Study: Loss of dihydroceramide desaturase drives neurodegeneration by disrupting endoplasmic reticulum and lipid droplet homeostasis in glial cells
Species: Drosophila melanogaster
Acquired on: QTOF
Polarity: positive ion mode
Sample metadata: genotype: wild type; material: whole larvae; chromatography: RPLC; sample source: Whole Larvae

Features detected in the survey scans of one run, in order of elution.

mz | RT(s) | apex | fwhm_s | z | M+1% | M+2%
113.061 | 165 | 3.7e3 | 5 | - | - | -
616.824 | 165 | 1.9e3 | 23 | - | - | -
271.155 | 165 | 1.6e3 | 4 | - | - | -
365.106 | 165 | 1.9e3 | 26 | - | - | -
127.073 | 166 | 4.3e3 | 264 | - | - | -
672.489 | 166 | 1.4e3 | 8 | 1 | 57 | -
113.080 | 166 | 1.6e3 | 11 | - | - | -
577.277 | 167 | 4.7e3 | 5 | 1 | 32 | -
595.288 | 167 | 2.5e3 | 6 | - | - | -
978.320 | 167 | 1.9e3 | 8 | 1 | 36 | -
225.209 | 167 | 4.3e3 | 25 | - | - | -
240.229 | 167 | 1.7e3 | 24 | - | - | -
674.504 | 168 | 2.3e3 | 7 | 1 | 41 | -
640.393 | 168 | 1.5e3 | 8 | - | - | -
147.076 | 168 | 6.5e3 | 34 | - | - | -
355.259 | 168 | 6.3e3 | 4 | - | - | -
254.248 | 168 | 5.5e3 | 5 | 1 | 22 | -
377.241 | 168 | 4.8e3 | 4 | - | - | -
393.215 | 168 | 4.6e3 | 4 | - | - | -
456.379 | 168 | 3.4e3 | 5 | - | - | -
165.055 | 169 | 2.7e3 | 34 | - | - | -
594.842 | 169 | 2.5e3 | 36 | - | - | -
307.248 | 169 | 1.4e3 | 5 | - | - | -
527.262 | 171 | 2.1e3 | 5 | - | - | -
137.047 | 171 | 1.7e3 | 22 | - | - | -
473.394 | 171 | 1.7e3 | 5 | - | - | -
241.222 | 172 | 3.3e3 | 27 | - | - | -
136.075 | 172 | 3.2e3 | 36 | - | - | -
396.311 | 172 | 3.5e3 | 5 | 1 | 32 | -
380.185 | 173 | 1.4e3 | 6 | - | - | -
364.212 | 173 | 1.6e3 | 3 | - | - | -
123.050 | 173 | 1.4e3 | 10 | - | - | -
311.258 | 174 | 6.7e3 | 5 | 1 | 29 | -
571.288 | 174 | 4.8e3 | 5 | 1 | 33 | -
470.304 | 174 | 3.5e3 | 4 | 1 | 24 | -
454.293 | 174 | 2.4e3 | 5 | - | - | -
123.091 | 174 | 1.8e3 | 65 | - | - | -
456.288 | 174 | 1.6e3 | 4 | 1 | 36 | -
369.183 | 174 | 1.3e3 | 5 | - | - | -
553.277 | 174 | 3.9e3 | 5 | 1 | 31 | -
593.269 | 174 | 1.9e3 | 5 | 1 | 36 | -
266.244 | 174 | 1.6e3 | 30 | - | - | -
227.248 | 175 | 1.5e3 | 5 | - | - | -
355.258 | 175 | 7.6e3 | 5 | 1 | 25 | -
182.081 | 175 | 4.1e3 | 36 | - | - | -
456.380 | 175 | 4.0e3 | 5 | 1 | 41 | -
426.343 | 175 | 3.5e3 | 7 | 1 | 24 | -
393.215 | 176 | 4.0e3 | 4 | 1 | 28 | 14
442.363 | 176 | 2.0e3 | 5 | 1 | 46 | -
399.297 | 176 | 2.0e3 | 5 | 1 | 29 | -
377.241 | 176 | 5.3e3 | 5 | - | - | -
363.225 | 177 | 1.6e3 | 4 | - | - | -
341.241 | 177 | 2.1e3 | 7 | - | - | -
632.795 | 177 | 1.3e3 | 24 | - | - | -
379.201 | 177 | 1.3e3 | 5 | - | - | -
354.285 | 178 | 1.8e3 | 6 | - | - | -
385.317 | 179 | 5.0e3 | 5 | 1 | 23 | -
1016.413 | 179 | 1.5e3 | 4 | - | - | -
384.311 | 179 | 2.4e3 | 19 | - | - | -
214.922 | 179 | 1.7e3 | 17 | - | - | -
274.156 | 180 | 1.5e3 | 50 | - | - | -
302.305 | 180 | 1.4e3 | 6 | - | - | -
1016.782 | 181 | 1.8e3 | 7 | - | - | -
386.192 | 181 | 1.5e3 | 4 | - | - | -
705.429 | 181 | 2.6e3 | 3 | 1 | 32 | -
457.294 | 181 | 2.1e3 | 6 | - | - | -
562.153 | 181 | 1.5e3 | 5 | - | - | -
738.117 | 181 | 1.5e3 | 4 | - | - | -
134.045 | 182 | 4.4e3 | 5 | - | - | -
492.309 | 182 | 2.8e3 | 5 | 1 | 32 | -
88.087 | 182 | 1.7e3 | 41 | - | - | -
386.265 | 182 | 3.7e3 | 5 | 1 | 30 | -
88.040 | 182 | 1.5e3 | 7 | - | - | -
719.445 | 183 | 4.9e3 | 3 | 1 | 37 | 17
191.180 | 183 | 1.8e3 | 6 | - | - | -
352.210 | 183 | 3.8e3 | 5 | 1 | 25 | -
209.190 | 183 | 2.9e3 | 5 | 1 | 20 | -
59.060 | 183 | 2.6e3 | 7 | - | - | -
368.184 | 183 | 2.4e3 | 5 | 1 | 31 | -
711.479 | 183 | 1.7e3 | 3 | 1 | 66 | -
414.297 | 184 | 8.4e3 | 4 | - | - | -
429.333 | 184 | 7.4e3 | 6 | 1 | 29 | -
415.315 | 184 | 4.7e3 | 5 | 1 | 28 | -
445.291 | 184 | 2.0e3 | 6 | 1 | 33 | -
707.444 | 184 | 1.8e3 | 4 | 1 | 52 | -
338.233 | 184 | 1.4e3 | 5 | - | - | -
256.300 | 184 | 1.4e3 | 5 | - | - | -
148.061 | 184 | 8.2e3 | 5 | 1 | 10 | -
537.317 | 184 | 2.8e3 | 5 | 1 | 39 | -
629.510 | 184 | 2.5e3 | 4 | 1 | 42 | -
256.264 | 184 | 2.3e3 | 6 | 1 | 21 | -
554.187 | 184 | 1.8e3 | 4 | - | - | -
113.081 | 184 | 1.5e3 | 4 | - | - | -
170.118 | 186 | 1.4e3 | 29 | - | - | -
553.277 | 186 | 7.5e3 | 5 | 1 | 34 | -
518.324 | 187 | 3.2e3 | 5 | 1 | 37 | -
571.288 | 187 | 2.9e3 | 6 | 1 | 48 | -
313.321 | 187 | 9.6e3 | 5 | 1 | 27 | -
332.331 | 187 | 3.3e3 | 7 | 1 | 27 | -
496.267 | 188 | 1.6e3 | 4 | 1 | 42 | -
